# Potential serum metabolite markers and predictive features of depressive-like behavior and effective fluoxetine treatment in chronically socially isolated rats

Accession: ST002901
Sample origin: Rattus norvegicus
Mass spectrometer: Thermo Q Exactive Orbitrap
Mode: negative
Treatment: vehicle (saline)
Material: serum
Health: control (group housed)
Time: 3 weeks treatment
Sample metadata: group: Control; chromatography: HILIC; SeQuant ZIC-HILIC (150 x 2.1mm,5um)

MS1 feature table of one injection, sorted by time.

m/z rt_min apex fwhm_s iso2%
442.9856 4.70 1.8e4 17 -
329.1030 4.70 1.5e4 37 -
108.0468 4.75 5.3e4 23 -
152.0364 4.75 4.7e4 20 -
491.0801 4.75 2.6e4 27 -
660.0043 4.75 2.6e4 20 -
115.0162 4.75 2.1e4 13 -
278.0700 4.75 1.7e4 23 -
99.0462 4.75 1.3e4 63 -
137.9062 4.75 8.9e3 27 -
203.0376 4.81 2.3e5 30 -
93.0466 4.81 7.3e4 13 -
71.0139 4.81 6.8e4 13 -
202.0414 4.81 5.7e4 34 -
350.0452 4.81 5.7e4 13 -
462.9677 4.81 2.8e4 27 -
466.9831 4.81 2.0e4 17 -
289.0372 4.81 1.2e4 17 -
387.0504 4.86 5.9e4 13 -
299.0770 4.86 4.8e4 20 -
246.9916 4.86 2.4e4 20 -
567.3175 4.86 2.3e4 23 -
190.0729 4.86 1.4e4 47 -
253.0926 4.86 1.4e4 17 -
218.0675 4.92 9.6e4 20 -
296.9796 4.92 8.7e4 17 -
410.0160 4.92 5.9e4 13 -
173.0575 4.92 4.6e4 17 -
206.0134 4.92 4.4e4 20 -
409.0325 4.92 3.1e4 13 -
244.0285 4.92 3.0e4 17 -
531.1503 4.92 2.6e4 17 -
187.0982 4.92 1.6e4 60 -
134.0485 4.98 2.0e5 17 -
294.1018 4.98 5.0e4 27 -
293.1243 4.98 2.4e4 37 -
277.0827 4.98 1.5e4 13 -
171.9873 4.98 1.0e4 30 -
353.2000 4.98 1.0e4 37 -
255.0000 5.03 6.5e4 27 -
527.9969 5.03 5.8e4 17 -
452.9956 5.03 4.2e4 13 -
220.9768 5.03 3.4e4 23 -
372.0545 5.03 3.2e4 20 -
114.0210 5.03 2.8e4 40 -
358.9553 5.03 2.6e4 17 -
339.9590 5.03 2.6e4 17 -
258.9819 5.03 2.3e4 20 -
512.2688 5.03 2.3e4 17 -
255.0920 5.03 2.3e4 20 -
156.0314 5.03 2.0e4 27 -
232.0074 5.03 1.8e4 27 -
201.0390 5.03 1.3e4 27 -
230.9972 5.09 4.1e5 20 4
86.0001 5.09 2.7e5 33 -
185.0229 5.09 1.9e5 30 -
195.0516 5.09 1.7e5 53 -
71.0139 5.09 1.3e5 17 -
63.7466 5.09 9.1e4 23 -
323.0707 5.09 8.8e4 20 -
176.0184 5.09 7.3e4 20 -
131.0362 5.09 7.1e4 23 -
553.3018 5.09 6.6e4 23 -
187.0201 5.09 6.2e4 30 -
532.9522 5.09 4.5e4 13 -
248.0775 5.09 3.7e4 20 -
212.0418 5.09 3.3e4 37 -
189.9978 5.09 2.7e4 46 -
263.0579 5.09 2.6e4 33 -
531.8541 5.09 2.5e4 23 -
175.0333 5.09 2.2e4 30 -
197.0073 5.09 2.2e4 50 -
334.9386 5.09 1.6e4 17 -
386.0667 5.09 1.6e4 40 -
439.1609 5.09 1.5e4 27 -
112.9890 5.09 1.4e4 23 -
162.0240 5.09 1.3e4 17 -
130.0521 5.14 1.2e5 33 -
188.0031 5.14 8.6e4 20 -
239.0774 5.14 7.0e4 20 -
259.0181 5.14 5.1e4 23 -
260.0021 5.14 4.9e4 33 -
255.0038 5.14 2.4e4 27 -
255.0884 5.14 2.2e4 20 -
255.0723 5.14 1.8e4 20 -
365.1200 5.14 1.8e4 13 -
252.9786 5.14 1.8e4 17 -
204.0881 5.14 1.7e4 46 -
325.0964 5.14 1.5e4 27 -
241.9771 5.14 1.1e4 23 -
109.0421 5.14 9.5e3 33 -
308.0735 5.20 4.5e5 17 -
335.1096 5.20 2.3e5 17 -
351.1045 5.20 1.5e5 13 -
458.0875 5.20 8.8e4 17 -
421.1100 5.20 7.0e4 13 -
433.1576 5.20 5.0e4 17 -
373.0388 5.20 3.8e4 23 -
400.0824 5.20 2.5e4 13 -
309.1737 5.20 1.6e4 63 -
121.9453 5.20 1.5e4 33 -
378.1589 5.20 1.5e4 43 -
165.9068 5.20 1.2e4 30 -
155.0472 5.20 1.2e4 27 -
507.2228 5.20 1.1e4 17 -
373.1138 5.20 1.1e4 17 -
245.1143 5.25 2.4e5 20 -
157.0283 5.25 2.0e5 17 -
167.0571 5.25 1.5e5 13 -
219.0685 5.25 1.3e5 17 -
250.0682 5.25 1.0e5 20 -
235.0634 5.25 8.4e4 17 -
159.0253 5.25 6.7e4 17 -
132.0314 5.25 5.8e4 27 -
411.1076 5.25 5.4e4 20 -
89.0158 5.25 5.0e4 27 -
265.0827 5.25 4.9e4 20 -
305.0335 5.25 4.5e4 23 -
125.0732 5.25 4.5e4 20 -
145.0630 5.25 4.4e4 20 -
272.0502 5.25 4.3e4 20 -
245.0311 5.25 3.3e4 20 -
339.0542 5.25 2.7e4 27 -
223.0498 5.25 2.6e4 20 -
169.0628 5.25 2.3e4 20 -
204.0518 5.25 2.3e4 27 -
323.0596 5.25 1.7e4 23 -
191.0569 5.25 1.7e4 37 -
143.0837 5.25 1.6e4 17 -
133.0154 5.25 1.4e4 37 -
116.9222 5.25 1.3e4 66 -
303.0329 5.25 1.3e4 37 -
112.0417 5.25 1.3e4 33 -
98.9078 5.25 1.1e4 50 -
217.0334 5.25 1.0e4 23 -
124.9727 5.25 1.0e4 27 -
138.8613 5.25 1.0e4 43 -
150.9926 5.25 9.3e3 17 -
185.0133 5.31 2.7e5 20 5
115.0050 5.31 2.5e5 56 -
117.0207 5.31 1.7e5 33 -
146.9671 5.31 4.8e4 37 -
351.0567 5.31 4.4e4 66 -
119.9483 5.31 4.4e4 37 -
211.0828 5.31 3.6e4 23 -
269.1141 5.31 3.6e4 13 -
92.9287 5.31 3.1e4 40 -
127.0526 5.31 2.9e4 23 -
421.1362 5.31 2.9e4 17 -
438.1266 5.31 2.8e4 13 -
234.0079 5.31 2.5e4 17 -
539.2859 5.31 2.3e4 20 -
96.9611 5.31 1.6e4 37 -
101.9348 5.31 1.6e4 76 -
188.0702 5.31 1.3e4 17 -
315.0811 5.31 1.2e4 17 -
337.0388 5.36 4.6e4 27 -
107.0247 5.36 2.3e4 122 -
165.0777 5.36 2.2e4 27 -
232.9835 5.36 1.7e4 33 -
218.9971 5.36 9.8e3 13 -
277.0022 5.42 3.3e5 27 4
456.0719 5.42 7.9e4 17 -
247.0631 5.42 3.7e4 30 -
94.9258 5.42 2.4e4 27 -
168.0159 5.42 2.1e4 27 -
429.0817 5.42 2.1e4 13 -
175.0190 5.42 1.9e4 23 -
312.9749 5.42 1.6e4 17 -
189.8589 5.42 1.3e4 23 -
123.0100 5.42 1.0e4 17 -
202.0729 5.42 9.8e3 20 -
556.3308 5.42 8.2e3 17 -
71.0139 5.47 1.2e5 27 -
148.0415 5.47 7.5e4 20 -
431.1418 5.47 7.1e4 17 -
521.0717 5.47 6.3e4 17 -
197.0462 5.47 4.3e4 23 -
341.0795 5.47 3.0e4 20 -
391.0995 5.47 3.0e4 20 -
162.9790 5.47 2.4e4 46 -
357.0746 5.47 2.3e4 17 -
509.2172 5.47 2.0e4 17 -
459.1187 5.47 1.7e4 13 -
221.0307 5.47 1.7e4 40 -
233.0282 5.47 1.5e4 40 -
297.1528 5.47 1.5e4 36 -
146.9842 5.47 1.2e4 40 -
282.0076 5.47 1.1e4 20 -
467.0611 5.53 5.7e5 16 4
230.1148 5.53 3.7e5 16 -
419.0944 5.53 3.6e5 20 9
472.0666 5.53 3.6e5 17 -
111.0213 5.53 2.2e5 20 -
110.0261 5.53 2.0e5 16 -
375.1295 5.53 1.8e5 20 -
331.0783 5.53 1.5e5 16 -
487.1315 5.53 1.3e5 13 -
363.1046 5.53 1.1e5 16 -
359.0733 5.53 1.0e5 13 -
